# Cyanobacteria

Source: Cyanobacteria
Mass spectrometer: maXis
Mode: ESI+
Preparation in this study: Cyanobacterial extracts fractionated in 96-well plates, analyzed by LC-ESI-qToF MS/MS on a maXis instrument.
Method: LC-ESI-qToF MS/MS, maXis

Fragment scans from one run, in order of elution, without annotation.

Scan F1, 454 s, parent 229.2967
Mass: 135.117,131.107,136.118,159.137,103.074,115.084,145.119,126.097,139.105,163.944,167.142,191.181,153.125,95.087,193.175,93.070,163.148,117.089,208.137,97.102,102.951,227.173
rel_int: 999,977,833,822,810,800,788,722,644,633,622,622,589,566,533,522,522,500,500,489,489,489

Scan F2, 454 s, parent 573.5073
Mass: 453.354,571.370,493.359,571.323,363.205,451.762,158.964,131.006,494.401,229.133,253.145,490.740,234.127,267.113,388.282,531.068,210.120,149.130,304.986,347.163,557.354,126.005
rel_int: 999,736,649,649,508,500,491,482,473,464,456,456,438,429,429,429,412,403,403,403,403,394

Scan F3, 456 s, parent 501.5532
Mass: 273.179,274.183,282.699,372.299,367.199,499.300,271.897,398.663,441.305,469.335,486.377,499.361,325.288,400.186,459.276,241.161,121.060,482.295,306.179,419.204,432.140,289.105
rel_int: 999,208,70,68,67,67,66,63,62,62,62,58,56,56,56,55,54,54,52,52,52,50

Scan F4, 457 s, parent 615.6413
Mass: 613.341,612.453,613.478,497.377,263.081,285.177,373.694,185.045,615.636,285.281,307.068,407.315,393.270,471.370,388.212,410.164,413.386,383.315,397.373,585.369,402.187,352.243
rel_int: 999,724,663,601,561,540,520,510,510,500,489,489,479,479,469,459,459,448,448,448,428,418

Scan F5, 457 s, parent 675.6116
Mass: 205.001,556.431,584.253,673.387,303.178,555.425,361.168,543.444,573.301,645.260,286.185,212.037,381.839,471.113,428.359,615.046,128.951,325.288,369.823,149.094,511.398,555.482
rel_int: 999,922,911,822,788,766,633,566,566,555,544,533,533,533,522,522,511,511,511,500,489,489

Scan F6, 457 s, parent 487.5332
Mass: 485.799,485.111,485.345,267.162,421.109,485.293,485.272,422.237,448.537,197.128,346.707,382.221,299.131,405.234,484.229,285.180,303.192,363.206,389.232,291.169,326.866,448.221
rel_int: 999,754,637,578,548,548,509,500,480,460,460,460,451,451,441,431,431,421,421,392,382,382

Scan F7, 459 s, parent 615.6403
Mass: 497.382,579.313,613.342,612.394,602.311,488.332,541.413,257.070,311.143,520.242,152.120,359.106,487.404,573.352,583.300,148.036,327.233,600.808,601.550,276.156,414.867,612.468
rel_int: 999,678,678,630,607,594,583,559,547,535,523,523,523,523,523,511,511,511,511,500,500,500

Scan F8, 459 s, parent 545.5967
Mass: 543.292,466.408,142.936,135.923,189.057,429.084,172.004,353.278,420.248,467.298,485.096,424.349,543.448,268.198,273.189,443.327,406.204,521.273,296.336,450.398,499.342,111.076
rel_int: 999,747,635,504,457,448,411,392,392,392,392,383,383,373,373,373,364,364,355,355,355,345

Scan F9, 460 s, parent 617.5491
Mass: 497.382,615.421,499.406,218.901,438.988,441.238,498.402,437.892,515.036,425.838,514.815,275.013,369.295,549.705,212.956,491.353,164.133,356.693,613.552,261.218,580.440,269.141
rel_int: 999,617,343,312,305,305,305,299,286,274,274,267,267,267,261,261,255,255,255,248,248,242

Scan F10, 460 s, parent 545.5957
Mass: 543.289,423.342,538.533,325.098,209.120,286.283,365.306,433.887,272.127,289.176,466.404,381.299,424.365,501.319,166.156,473.171,480.942
rel_int: 999,234,167,163,160,160,152,149,145,141,141,137,134,134,130,130,130

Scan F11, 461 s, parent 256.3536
Mass: 149.016,88.075,130.124,117.099,226.955,248.186,201.087,152.149,219.210,100.076,156.886,103.074,102.086,105.913,187.062,177.159
rel_int: 999,809,809,792,775,775,741,706,706,689,654,637,620,620,620,603

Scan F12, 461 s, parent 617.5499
Mass: 465.344,497.377,257.086,133.087,227.204,574.448,295.029,559.085,149.091,142.936,195.060,453.286,615.407,135.119,389.188,393.203,415.139,317.018,614.430,105.029,456.410,497.250
rel_int: 999,754,676,509,509,470,431,431,421,411,411,411,411,402,402,402,402,392,392,382,382,382

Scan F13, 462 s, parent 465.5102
Mass: 463.282,463.779,242.282,111.118,239.150,340.202,441.155,101.056,463.827,173.078,374.260,390.273,423.898,454.809,133.094,423.689,348.845,419.334,203.206,285.173,394.945,265.961
rel_int: 999,615,507,449,398,398,376,347,340,326,326,326,304,304,297,290,282,275,268,268,261,253

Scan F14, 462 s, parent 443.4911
Mass: 190.123,441.320,122.093,288.919,207.156,189.139,441.254,191.120,365.268,419.183,410.349,441.772,105.065,208.143,405.201,428.367,136.081,192.125,293.278,427.354,323.275,363.331
rel_int: 999,391,379,301,295,289,283,277,277,277,271,265,259,259,259,259,253,253,241,235,229,223

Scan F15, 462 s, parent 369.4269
Mass: 173.012,227.036,321.120,354.345,237.013,309.202,367.240,147.009,367.296,118.980,99.105
rel_int: 999,964,910,910,803,803,803,785,785,678,643

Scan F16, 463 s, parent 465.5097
Mass: 463.273,463.774,463.300,452.334,454.431,327.139,423.063,311.944,365.911,400.206,419.669,362.732,417.023,355.068,451.814,263.252,297.155,419.127,463.207,439.159,439.439,332.092
rel_int: 999,525,500,421,421,383,376,363,350,350,344,337,311,305,305,298,298,298,292,285,279,272

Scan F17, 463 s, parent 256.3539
Mass: 221.028,134.103,159.117,216.988,239.155,213.921,110.948,131.074,177.053,105.065,116.105,238.225,254.242,234.938
rel_int: 999,905,849,849,829,811,792,773,773,754,736,698,679,660

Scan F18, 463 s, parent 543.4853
Mass: 423.343,424.347,142.940,365.298,329.212,525.635,508.284,280.882,407.343,241.081,366.306,450.102,144.930,465.334,338.926,323.246,498.503,540.265,346.856,541.358,355.120,480.492
rel_int: 999,660,396,368,302,302,254,250,245,240,240,231,226,217,212,207,203,193,184,184,179,179

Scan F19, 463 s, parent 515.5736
Mass: 419.375,469.361,513.349,512.285,404.901,227.234,219.166,493.269,498.360,227.180,336.235,513.303,437.393,366.943,434.257,513.385,379.921,486.092
rel_int: 999,710,626,602,566,553,517,517,469,457,457,457,445,433,433,433,421,421

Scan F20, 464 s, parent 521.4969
Mass: 441.354,442.357,443.357,518.299,519.294,208.091,443.410,137.057,239.147,381.132,199.867,226.952,423.343,467.345,366.307,494.485
rel_int: 999,334,55,55,50,48,46,45,45,43,42,42,42,42,40,40

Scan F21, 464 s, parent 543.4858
Mass: 423.343,424.345,365.300,142.940,442.347,476.996,406.302,414.771,425.358,358.899,366.301,524.231,527.398,489.485,498.988,371.866,409.153,189.092,307.930,346.230,381.299,441.866
rel_int: 999,546,479,302,115,111,107,107,107,97,97,95,93,89,89,85,85,83,83,83,83,83

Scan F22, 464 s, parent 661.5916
Mass: 541.413,314.875,217.126,259.107,290.131,369.301,263.055,475.329,498.407,286.253,519.122,388.184,586.819,315.334,527.338,530.349,430.070,605.260,345.982,658.276,465.347,496.262
rel_int: 999,549,531,468,459,450,441,441,441,414,414,405,405,396,396,396,387,387,378,378,369,360

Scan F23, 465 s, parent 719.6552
Mass: 369.299,370.300,255.182,371.305,716.608,717.524,251.012,576.415,685.196,543.319,648.449,350.892,372.295,650.731,442.180,541.821,701.180,545.343,599.502,149.130,639.480,299.162
rel_int: 999,933,532,483,434,434,409,409,409,401,393,377,369,369,360,360,360,352,352,344,344,328

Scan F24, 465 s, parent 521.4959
Mass: 441.354,442.359
rel_int: 999,209

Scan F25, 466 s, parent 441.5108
Mass: 190.121,189.138,105.069,421.365,208.154,432.728,130.065,391.319,133.100,207.145,419.746,159.112,184.910,191.128,86.057,268.789,302.873,439.296,124.951,135.119,204.931,439.451
rel_int: 999,477,220,197,181,174,164,164,161,155,151,148,148,148,141,141,138,138,131,131,131,131

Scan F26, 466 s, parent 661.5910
Mass: 541.402,557.393,158.971,523.042,161.104,306.116,589.434,371.298,498.412,226.958,465.337,616.439,462.073,337.261,612.680,658.633,377.141,581.401,461.859,467.543,407.167,492.880
rel_int: 999,578,547,547,536,536,536,526,504,484,484,484,473,463,463,463,452,452,431,431,420,420

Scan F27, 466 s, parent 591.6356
Mass: 411.362,412.367,589.429,515.392,429.371,397.345,271.202,516.395,430.376,243.053,147.082,394.373,175.107,261.222,413.368,521.832,185.078,537.282
rel_int: 999,293,160,131,106,67,65,63,62,52,48,44,43,43,43,42,42,41

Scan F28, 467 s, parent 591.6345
Mass: 411.362,412.364,429.373,589.427,413.367,430.374
rel_int: 999,354,64,59,47,42

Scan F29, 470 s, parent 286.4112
Mass: 284.291,264.144,266.283,225.121,248.971,131.976,149.099,284.723,113.135,182.927,284.326,134.110,112.117,209.155,268.294,174.032,188.986,205.117
rel_int: 999,371,333,301,301,295,295,282,269,269,263,256,243,243,243,237,237,224

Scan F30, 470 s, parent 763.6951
Mass: 628.852,450.356,164.920,269.961,684.477,161.015,496.874,627.107,629.401,760.570,418.142,629.446,447.190,761.467,380.988,567.236,688.821,747.201,356.976,744.255,687.312,717.813
rel_int: 999,850,790,716,701,671,671,671,656,656,641,641,626,626,596,596,596,596,582,582,567,567

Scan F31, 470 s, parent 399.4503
Mass: 397.295,326.147,397.256,397.734,201.169,369.349,339.872,265.005,223.015,311.193,386.223,333.261,361.184,333.185,339.124,149.130,171.112,261.219,317.076,303.265,352.213,326.855
rel_int: 999,962,886,724,624,624,612,574,549,537,537,500,500,487,487,475,475,475,475,462,462,437

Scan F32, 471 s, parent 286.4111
Mass: 284.297,284.328,265.092,144.007,268.302,256.966,248.167,191.178,261.219,265.170,269.298,148.958,241.143,242.889,173.010,220.095
rel_int: 999,688,437,422,415,392,385,333,333,333,326,318,303,296,281,281

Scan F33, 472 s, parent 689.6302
Mass: 569.435,570.439,455.348,355.252,418.190,668.346,687.412,539.859,569.546,647.456,630.365,569.076,571.460,604.423,299.207,686.391,439.226,533.309,577.251,428.355,612.499,645.372
rel_int: 999,286,184,172,155,149,149,134,134,131,129,123,123,123,120,120,117,117,117,114,114,114

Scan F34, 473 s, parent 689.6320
Mass: 569.435,570.442,630.365,543.291,213.933,687.896,133.089,377.245,312.229,510.431,539.166,203.064,655.399,201.002,687.609,511.394,513.336,303.078,223.089,392.162,536.277,340.206
rel_int: 999,219,131,129,115,111,107,101,96,96,92,90,88,86,86,84,82,80,78,78,76,74

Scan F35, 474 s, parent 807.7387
Mass: 805.505,198.096,522.319,637.349,485.250,488.345,306.897,504.139,703.500,543.369,295.186,353.076,619.189,603.416,119.085,543.303,343.207,319.223,226.053,547.124,744.803,772.473
rel_int: 999,719,666,666,639,639,626,626,612,599,559,559,546,533,519,519,493,479,466,466,466,360

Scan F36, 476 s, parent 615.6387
Mass: 613.463,203.052,613.347,613.395,612.473,230.917,201.039,503.041,226.951,264.154,415.379,568.488,244.118,340.144,173.109,403.186,438.851,449.229,612.402,274.189,537.361,177.162
rel_int: 999,332,313,210,187,146,141,139,134,127,120,117,115,115,108,108,108,108,108,105,105,100

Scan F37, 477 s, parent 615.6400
Mass: 613.464,203.053,613.335,612.504,206.036,612.459,613.400,201.040,612.422,203.090,366.262,406.734,155.119,409.766,529.352,224.277,241.180,278.825,199.058,223.069,343.219,613.044
rel_int: 999,241,92,80,74,74,72,56,56,52,51,51,50,50,49,48,48,46,45,45,45,45

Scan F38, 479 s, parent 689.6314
Mass: 569.437,570.443,511.392,571.447
rel_int: 999,354,61,49

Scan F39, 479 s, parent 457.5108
Mass: 454.336,455.340,454.912,160.120,414.375,377.092,281.176,398.386,413.375,214.123,372.116,415.242,147.121,288.186,185.129,265.180,92.065,335.970,455.184,302.158,397.295,415.380
rel_int: 999,730,624,509,480,471,461,461,461,451,451,451,442,442,423,394,384,375,375,365,365,365

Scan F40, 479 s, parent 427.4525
Mass: 268.232,386.763,153.089,287.197,226.946,294.937,173.133,314.202,393.342,220.930,425.355,158.964,190.118,405.175,395.373,425.203,305.272,347.335,341.257
rel_int: 999,942,923,923,905,829,810,791,791,773,773,754,735,735,716,697,679,679,659

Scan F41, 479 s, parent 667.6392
Mass: 587.448,588.451,589.467,535.072,563.287,644.413,578.425,429.081,595.296,390.211,466.542,552.842,432.965,577.391,603.422,329.718,410.240,305.001,419.091,301.131,339.151,582.517
rel_int: 999,616,143,66,60,59,58,56,56,55,53,53,51,51,51,50,50,49,49,48,48,48

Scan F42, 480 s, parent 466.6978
Mass: 242.284,279.207,304.254,333.309,289.837,412.259,293.037,464.294,287.002,45.024,283.170,463.295,355.174,133.083,343.673,151.147,385.313,421.220,449.390,442.202
rel_int: 999,397,397,397,373,373,365,357,349,333,333,333,325,317,317,309,309,301,286,278

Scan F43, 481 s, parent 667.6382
Mass: 587.450,588.453,589.454,590.456,637.286,264.931,665.385,600.888,601.403,475.942,152.073,218.922,582.932,413.270,513.246,459.228,600.932,638.305,530.410,593.487,607.780,653.497
rel_int: 999,581,155,76,74,72,66,59,59,56,55,55,50,49,49,48,47,47,46,46,46,46

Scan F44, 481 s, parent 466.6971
Mass: 133.087,187.122,330.846,449.388,464.279,222.113,270.315,240.257,171.037,424.223,464.430,230.014,307.864,129.988,410.140,463.294,421.355
rel_int: 999,662,627,616,604,523,523,488,476,453,453,418,418,407,407,407,383

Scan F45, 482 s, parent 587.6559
Mass: 507.354,468.361,246.919,458.305,391.198,379.693,574.621,556.375,268.046,455.077,554.358,565.286,585.403,320.900,521.270,413.269,445.786,211.122,508.366,568.441,411.373,381.036
rel_int: 999,881,723,697,670,631,618,592,565,552,552,539,513,500,500,473,473,460,460,460,447,407

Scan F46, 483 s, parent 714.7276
Mass: 571.334,609.729,489.781,98.068,711.428,711.499,446.917,682.564,117.089,423.166,587.321,596.427,648.972,587.452,549.338,552.837,696.492,313.268,332.223,579.180,581.306,710.390
rel_int: 999,999,945,821,821,821,803,785,767,767,767,767,767,749,731,731,731,713,713,713,713,713

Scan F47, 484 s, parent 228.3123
Mass: 145.928,163.940,217.150,117.937,204.963,158.095,186.955,173.948,116.951,179.957,128.953,184.978,131.969,211.229
rel_int: 999,963,743,719,719,597,548,524,487,475,463,439,426,426

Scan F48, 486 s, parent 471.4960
Mass: 270.969,469.283,456.270,341.231,469.520,272.166,469.313,283.177,438.284,373.244,307.692,445.160,426.327,380.142,383.256,201.070,452.304,453.342,276.894,413.358,425.333,468.541
rel_int: 999,810,796,715,689,675,675,635,635,607,581,581,553,527,527,513,513,513,500,500,486,486

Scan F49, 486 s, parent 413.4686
Mass: 151.147,247.096,254.194,411.184,232.086,293.994,300.199,198.999,287.190,395.393,324.259,372.157,411.270,343.115,398.190,411.321,327.215
rel_int: 999,978,978,978,956,956,956,912,869,869,847,826,804,782,782,782,760

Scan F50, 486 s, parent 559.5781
Mass: 557.390,220.098,479.289,525.362,480.431,527.382,495.362,281.158,557.342,177.096,245.083,257.140,333.086,557.473,109.101,227.234,405.094,230.929,119.087,219.010,557.618,469.356
rel_int: 999,343,158,152,147,147,144,141,141,138,138,138,138,136,133,133,133,127,122,122,122,119

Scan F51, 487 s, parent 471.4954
Mass: 266.965,469.180,386.188,375.308,450.719,439.865,469.318,132.933,469.259,455.298,407.967,425.823,440.291,155.027,215.146,410.140,426.345,468.538,465.865
rel_int: 999,942,924,905,905,867,848,792,792,773,754,754,754,716,679,660,660,622,584

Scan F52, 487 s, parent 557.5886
Mass: 525.364,220.094,554.421,555.443,528.389,498.352,526.370,527.381,555.258,354.892,152.071,347.423,227.240,325.267,218.101,395.923,529.324,473.920,512.416,285.080,346.204,362.941
rel_int: 999,752,733,685,609,600,542,485,485,457,438,438,428,428,419,419,419,409,409,400,400,400

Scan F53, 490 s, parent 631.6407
Mass: 424.891,313.289,362.923,612.400,583.960,298.922,465.202,629.401,288.919,511.413,629.463,235.106,410.253,415.169,435.253,457.287,625.828,629.327,226.954,406.233,460.296,613.420
rel_int: 999,746,677,677,620,574,540,540,528,517,517,482,471,471,471,471,471,459,436,436,436,436

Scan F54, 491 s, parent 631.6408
Mass: 362.924,511.398,226.949,628.379,551.388,630.081,469.364,586.411,629.439,315.279,320.223,628.421,457.015,282.978,583.792,109.095,229.107,196.191,379.123,400.307,629.273,203.050
rel_int: 999,845,627,545,536,536,490,472,472,445,445,445,427,418,418,409,409,400,400,400,400,391

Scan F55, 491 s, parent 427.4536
Mass: 197.134,226.953,311.295,173.080,379.340,337.207,358.930,256.172,288.927,382.338,338.239,358.105,425.191,375.679,408.341,391.359,404.302,262.011
rel_int: 999,913,861,844,844,826,826,792,758,758,741,706,689,672,654,637,620,603

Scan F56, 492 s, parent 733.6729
Mass: 730.580,428.253,613.459,453.809,667.473,437.153,540.336,590.809,730.465,454.203,653.471,133.087,325.052,330.912,401.937,700.660,731.492,732.088,542.137,667.782,614.464,631.458
rel_int: 999,770,642,628,614,585,557,557,557,542,542,528,528,528,514,514,514,514,500,500,400,400

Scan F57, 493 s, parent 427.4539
Mass: 226.953,393.356,424.260,425.274,329.209,145.045,303.214,332.205,241.898,295.303,105.070,396.371,417.764,425.215,151.093,423.342,158.107,163.144,178.131,240.060,393.729,196.938
rel_int: 999,445,361,356,277,262,262,262,252,252,242,237,237,233,228,228,218,218,218,218,218,213

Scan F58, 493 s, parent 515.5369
Mass: 467.178,427.187,377.656,497.394,426.069,503.340,226.982,485.786,287.197,175.026,384.973,121.100,420.379,494.425,204.095,430.112,420.118,393.859,493.206,513.300
rel_int: 999,861,844,792,775,775,758,758,706,689,689,672,672,672,637,637,620,603,551,465

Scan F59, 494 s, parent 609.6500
Mass: 411.361,529.408,412.365,429.372,393.353,394.356,175.111,447.379,383.367,530.414,159.116,191.051,146.106,157.102,337.302,133.099,173.131,247.243,255.212,413.377,531.419,381.358
rel_int: 999,547,443,275,225,198,194,157,145,141,140,127,125,114,103,98,97,94,93,93,90,87

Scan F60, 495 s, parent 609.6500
Mass: 411.362,529.407,393.348,412.364,429.373,530.417,191.053,430.378,383.366,147.114,159.115,447.377,448.388,531.413,221.224,394.353,187.144,149.133,389.767,225.160,271.204,159.077
rel_int: 999,489,397,382,370,207,167,162,157,150,135,135,111,99,96,96,93,88,83,80,80,79

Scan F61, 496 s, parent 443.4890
Mass: 441.317,411.362,441.261,279.161,441.750,271.163,229.074,372.819,273.097,441.777,175.108,429.358,361.344,424.383,288.923,399.237,441.206,429.230,301.194,382.355
rel_int: 999,972,972,958,847,791,652,652,638,625,610,597,569,569,555,555,555,541,500,430

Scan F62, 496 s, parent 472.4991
Mass: 331.162,339.133,177.110,294.948,419.238,345.317,360.897,414.330,320.861,427.274,428.892,158.964,259.133
rel_int: 999,890,854,854,835,781,763,745,727,708,690,654,654

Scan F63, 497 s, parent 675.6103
Mass: 512.434,672.434,555.421,227.058,174.117,265.033,494.418,536.892,158.969,673.480,452.255,139.071,158.819,147.077,348.063,421.086,641.432,393.354,491.836,398.665,476.412,574.427
rel_int: 999,549,520,339,315,310,298,292,286,286,280,269,263,257,257,251,251,245,245,234,234,234
